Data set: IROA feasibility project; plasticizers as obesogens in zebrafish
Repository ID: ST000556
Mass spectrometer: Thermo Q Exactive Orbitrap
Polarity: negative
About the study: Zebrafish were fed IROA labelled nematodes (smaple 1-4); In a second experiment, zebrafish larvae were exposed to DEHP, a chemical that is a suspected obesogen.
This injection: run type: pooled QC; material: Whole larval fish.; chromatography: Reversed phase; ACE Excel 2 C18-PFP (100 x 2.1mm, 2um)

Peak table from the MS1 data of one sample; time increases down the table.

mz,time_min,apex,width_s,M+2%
150.031,17.02,2.7e5,4,-
145.016,17.02,2.7e5,3,-
134.059,17.02,2.5e5,3,-
160.063,17.02,2.2e5,3,13
133.028,17.02,2.1e5,4,-
160.039,17.02,1.8e5,4,-
186.078,17.02,1.4e5,4,-
185.058,17.02,1.4e5,3,-
94.041,17.02,1.3e5,5,-
157.040,17.02,1.3e5,4,-
97.040,17.02,1.3e5,3,-
125.035,17.02,1.3e5,6,-
121.016,17.02,1.2e5,3,-
137.047,17.02,1.1e5,2,-
209.057,17.02,1.1e5,4,-
98.036,17.02,1.0e5,3,-
137.035,17.02,9.1e4,4,-
172.027,17.02,8.8e4,3,-
173.071,17.02,8.7e4,1,-
123.044,17.02,8.3e4,4,-
184.051,17.02,7.6e4,3,-
162.055,17.02,6.9e4,4,-
173.035,17.02,6.8e4,3,-
148.051,17.02,1.7e5,4,-
82.040,17.02,1.1e5,3,-
160.052,17.02,9.8e4,3,-
96.009,17.02,7.7e4,3,-
84.022,17.02,7.6e4,3,-
102.009,17.03,5.1e5,4,-
95.025,17.03,4.8e5,4,-
182.047,17.03,3.9e5,4,-
132.032,17.03,3.6e5,3,-
104.013,17.03,3.1e5,5,-
93.033,17.03,2.7e5,5,-
123.020,17.03,2.2e5,7,-
129.020,17.03,2.1e5,4,-
94.004,17.03,1.9e5,5,-
80.025,17.03,1.1e5,5,-
185.047,17.03,9.0e4,3,-
198.078,17.03,8.9e4,4,-
183.067,17.03,8.9e4,3,-
80.001,17.03,4.4e5,6,-
144.032,17.03,3.2e5,4,-
88.006,17.03,3.1e5,1,-
79.017,17.03,2.5e5,6,-
109.004,17.03,2.3e5,5,-
93.020,17.03,2.1e5,3,-
96.032,17.03,1.7e5,5,-
121.040,17.03,1.7e5,4,-
135.044,17.03,1.9e5,4,-
175.062,17.03,1.0e5,4,-
146.060,17.03,9.8e4,5,-
77.014,17.03,9.3e4,5,-
113.014,17.04,5.3e5,1,-
144.020,17.04,5.2e5,2,-
142.028,17.04,5.2e5,3,-
154.028,17.04,5.1e5,2,-
167.036,17.04,4.7e5,2,-
127.017,17.04,4.7e5,1,-
146.036,17.04,4.2e5,3,-
168.032,17.04,4.0e5,3,-
169.052,17.04,4.0e5,3,-
124.028,17.04,3.8e5,5,21
168.044,17.04,3.7e5,2,-
165.020,17.04,3.5e5,1,-
158.037,17.04,3.4e5,2,-
144.056,17.04,3.1e5,4,-
169.039,17.04,2.9e5,4,-
180.032,17.04,2.9e5,2,-
166.016,17.04,2.8e5,2,-
154.041,17.04,2.8e5,2,-
145.028,17.04,2.6e5,2,-
121.004,17.04,2.5e5,3,-
196.063,17.04,2.5e5,3,-
181.052,17.04,2.4e5,2,-
140.013,17.04,2.3e5,2,-
156.044,17.04,2.1e5,4,-
171.031,17.04,2.0e5,2,-
183.055,17.04,1.9e5,4,-
156.056,17.04,1.9e5,2,-
171.067,17.04,1.9e5,4,-
155.024,17.04,1.8e5,4,-
194.047,17.04,1.8e5,2,-
126.010,17.04,1.7e5,1,-
179.036,17.04,1.7e5,1,-
192.032,17.04,1.4e5,1,-
135.020,17.04,1.3e5,2,-
157.015,17.04,1.3e5,2,-
153.020,17.04,1.3e5,2,-
157.028,17.04,1.3e5,3,-
153.033,17.04,1.3e5,1,-
171.044,17.04,1.2e5,3,-
166.041,17.04,1.2e5,1,-
208.063,17.04,1.2e5,2,-
183.031,17.04,1.2e5,2,-
156.021,17.04,1.1e5,2,-
138.010,17.04,1.1e5,1,-
206.047,17.04,1.0e5,1,-
152.013,17.04,9.2e4,2,-
159.043,17.04,9.1e4,3,-
